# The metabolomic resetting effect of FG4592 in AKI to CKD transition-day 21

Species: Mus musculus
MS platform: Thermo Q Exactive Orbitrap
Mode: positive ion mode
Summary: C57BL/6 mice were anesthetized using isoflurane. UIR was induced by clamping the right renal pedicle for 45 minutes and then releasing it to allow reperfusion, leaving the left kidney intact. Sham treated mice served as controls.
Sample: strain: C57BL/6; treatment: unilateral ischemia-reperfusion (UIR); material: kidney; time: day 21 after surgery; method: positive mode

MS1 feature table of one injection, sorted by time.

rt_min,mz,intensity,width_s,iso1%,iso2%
11.76,119.1,2.8e5,47,-,-
11.78,315.1,2.0e6,6,-,-
11.78,244.2,1.1e6,7,-,-
11.78,128.1,8.1e5,6,-,-
11.78,150.1,4.8e5,93,-,-
11.81,132.1,2.8e6,11,7,-
11.81,205.1,2.4e6,20,-,-
11.81,112.0,1.9e6,21,-,-
11.81,114.1,1.4e6,24,-,-
11.81,207.1,1.4e6,5,11,-
11.81,104.1,1.0e6,35,-,-
11.81,467.3,7.8e5,5,-,-
11.81,224.1,6.8e5,15,12,20
11.81,257.3,5.7e5,18,-,-
11.81,141.1,5.0e5,12,-,-
11.81,158.1,4.4e5,41,-,-
11.81,497.3,4.3e5,50,-,-
11.81,482.4,2.3e5,18,-,-
11.81,129.1,2.1e5,7,-,-
11.84,116.1,2.5e6,20,-,-
11.84,260.2,1.6e6,8,-,-
11.84,319.2,1.5e6,5,-,-
11.84,337.2,1.4e6,6,22,-
11.84,377.2,1.1e6,6,-,-
11.84,301.2,1.1e6,6,-,-
11.84,128.1,9.3e5,18,-,-
11.84,230.6,4.1e5,6,-,-
11.84,195.1,2.7e5,12,-,-
11.84,181.1,2.3e5,17,-,-
11.86,268.2,2.7e6,6,-,-
11.86,185.1,9.8e5,5,-,-
11.86,337.2,7.5e5,6,-,-
11.86,140.1,6.9e5,11,-,-
11.86,302.2,4.4e5,5,-,-
11.86,110.5,4.3e5,18,-,-
11.86,267.2,3.5e5,12,-,-
11.86,508.4,3.0e5,23,-,-
11.86,174.2,2.6e5,26,-,-
11.86,179.1,2.3e5,20,-,-
11.86,122.1,2.2e5,35,-,-
11.89,486.3,1.2e6,8,35,-
11.89,297.3,5.3e5,11,-,-
11.89,129.1,4.6e5,8,-,-
11.89,247.2,2.9e5,10,-,-
11.89,206.1,2.7e5,8,-,-
11.89,195.1,2.4e5,11,-,-
11.91,132.1,2.8e6,8,7,6
11.91,843.4,2.0e6,8,49,-
11.91,496.3,1.8e6,52,-,-
11.91,807.4,1.5e6,8,-,-
11.91,269.2,1.5e6,6,-,-
11.91,166.1,1.5e6,86,-,-
11.91,763.4,1.1e6,8,33,-
11.91,401.3,1.1e6,5,-,-
11.91,136.1,1.0e6,9,-,-
11.91,617.4,9.2e5,8,39,-
11.91,309.1,6.2e5,9,-,-
11.91,212.1,5.2e5,6,-,-
11.91,345.2,5.1e5,6,-,-
11.91,111.0,4.7e5,6,-,-
11.91,141.1,4.7e5,9,-,-
11.91,526.3,4.0e5,11,-,-
11.91,160.1,2.8e5,220,-,-
11.91,272.2,2.3e5,11,-,-
11.94,118.1,3.9e6,44,7,22
11.94,304.3,1.0e6,6,-,-
11.94,151.1,6.3e5,29,-,-
11.94,393.2,4.8e5,8,-,-
11.94,114.1,4.1e5,9,-,-
11.94,343.3,2.4e5,15,-,-
11.97,214.2,1.5e6,6,8,-
11.97,284.3,9.8e5,40,23,-
11.97,128.1,8.4e5,14,-,-
11.97,230.2,7.1e5,5,-,-
11.97,271.1,3.1e5,11,-,-
11.97,139.1,3.1e5,14,-,-
11.97,174.1,3.0e5,30,-,-
11.97,185.1,2.6e5,6,-,-
11.99,163.0,3.5e6,8,5,-
11.99,246.2,2.2e6,12,11,4
11.99,434.3,1.6e6,6,25,-
11.99,181.0,9.4e5,11,14,10
11.99,236.2,7.6e5,8,-,-
11.99,114.1,5.3e5,59,-,-
11.99,198.0,4.3e5,14,-,-
11.99,277.1,4.0e5,6,-,-
11.99,195.1,3.8e5,8,-,-
11.99,128.1,3.3e5,26,-,-
11.99,146.1,3.0e5,30,-,-
11.99,164.0,2.9e5,9,-,-
11.99,186.1,2.7e5,277,-,-
11.99,100.1,2.7e5,32,-,-
11.99,300.2,2.5e5,8,-,-
11.99,224.0,2.0e5,185,-,-
12.02,136.1,8.9e5,6,-,-
12.02,140.1,8.4e5,21,-,-
12.02,107.1,6.6e5,30,-,-
12.02,137.1,2.2e5,6,-,-
12.02,525.4,2.2e5,18,-,-
12.04,132.5,1.3e6,24,-,-
12.04,427.3,1.2e6,6,24,-
12.04,297.3,8.4e5,9,-,-
12.04,348.3,8.1e5,6,38,-
12.04,317.2,8.1e5,8,34,-
12.04,129.1,3.8e5,9,-,-
12.04,109.5,3.6e5,22,-,-
12.04,351.2,3.0e5,11,-,-
12.04,185.1,2.7e5,9,-,-
12.04,119.1,2.3e5,15,-,-
12.04,313.3,2.0e5,27,-,-
12.07,190.0,3.2e6,188,-,-
12.07,139.1,2.3e6,6,-,-
12.07,205.1,2.3e6,12,-,-
12.07,335.2,2.1e6,6,24,13
12.07,171.1,1.9e6,9,12,10
12.07,120.1,8.6e5,15,11,-
12.07,498.3,6.2e5,47,-,-
12.07,199.2,5.2e5,8,-,-
12.07,438.3,4.6e5,73,-,-
12.07,150.1,4.3e5,15,-,-
12.07,183.1,2.8e5,49,-,-
12.07,154.0,2.5e5,120,-,-
12.07,483.3,2.5e5,5,-,-
12.07,219.2,2.2e5,14,-,-
12.07,186.1,2.1e5,8,-,-
12.09,385.3,1.9e6,21,19,-
12.09,137.0,1.9e6,6,-,-
12.09,284.3,1.2e6,30,21,-
12.09,300.3,9.9e5,8,-,-
12.09,390.1,6.5e5,6,-,-
12.09,255.1,6.4e5,7,-,-
12.09,194.1,6.2e5,15,-,-
12.09,296.1,5.2e5,6,-,-
12.09,143.0,4.8e5,36,-,-
12.09,146.1,4.6e5,49,-,-
12.09,233.1,3.9e5,5,-,-
12.09,347.1,3.4e5,6,-,-
12.09,599.5,3.0e5,8,-,-
12.09,392.2,2.9e5,29,-,-
12.09,300.8,2.8e5,12,-,-
12.09,112.5,2.8e5,13,-,-
12.09,338.3,2.2e5,20,-,-
12.09,758.6,2.0e5,10,-,-
12.12,339.2,1.8e6,16,-,-
12.12,144.1,6.9e5,41,-,-
12.12,141.1,5.2e5,9,-,-
12.12,151.1,5.0e5,7,18,-
12.12,378.3,2.6e5,8,-,-
12.14,318.3,3.8e6,6,-,-
12.14,132.1,2.7e6,22,-,-
12.14,732.4,2.5e6,4,43,-
12.14,181.0,1.1e6,9,-,-
12.14,297.3,1.0e6,12,-,-
12.14,363.3,7.5e5,4,-,-
12.14,199.2,5.8e5,13,-,-
12.14,406.4,5.8e5,6,-,-
12.14,199.2,5.4e5,24,-,-
12.14,301.2,3.9e5,12,-,-
12.14,602.3,2.9e5,24,-,-
12.14,102.1,2.3e5,28,-,-
12.14,160.1,2.3e5,12,-,-
12.14,179.1,2.0e5,20,-,-
12.17,112.0,2.8e6,6,-,-
12.17,351.2,4.0e5,7,-,-
12.17,466.3,3.8e5,6,-,-
12.17,317.3,2.2e5,9,-,-
12.19,198.0,5.8e5,14,-,-
12.19,114.1,4.7e5,4,-,-
12.19,549.4,3.3e5,10,-,-
12.19,367.2,3.0e5,6,-,-
12.19,163.1,2.6e5,8,-,-
12.19,286.3,2.5e5,22,-,-
12.22,114.1,1.3e6,9,-,-
12.22,128.1,8.9e5,16,-,-
12.22,156.0,4.5e5,9,-,-
12.22,150.1,4.2e5,5,-,-
12.22,337.2,3.8e5,10,-,-
12.22,298.3,2.4e5,22,-,-
12.22,226.2,2.1e5,8,-,-
12.24,205.1,2.3e6,12,-,-
12.24,102.1,2.0e6,8,-,-
12.24,485.3,2.0e6,6,-,-
12.24,137.0,1.8e6,9,-,-
12.24,130.1,7.4e5,12,-,-
12.24,90.5,5.7e5,17,-,-
12.24,337.3,3.0e5,13,-,-
12.24,169.1,2.1e5,19,-,-
12.27,526.3,9.9e5,13,-,-
12.27,277.3,9.5e5,6,-,-
12.27,92.7,9.5e5,9,-,-
12.27,156.1,9.2e5,30,-,-
12.27,84.1,8.6e5,64,-,-
12.27,335.2,7.7e5,6,-,-
12.27,200.0,5.7e5,178,-,-
12.27,317.2,5.7e5,9,-,-
12.27,370.3,5.1e5,5,-,-
12.27,141.1,4.8e5,6,-,-
12.27,237.2,3.2e5,21,-,-
12.29,101.1,1.9e6,12,-,-
12.29,342.2,1.4e6,6,-,-
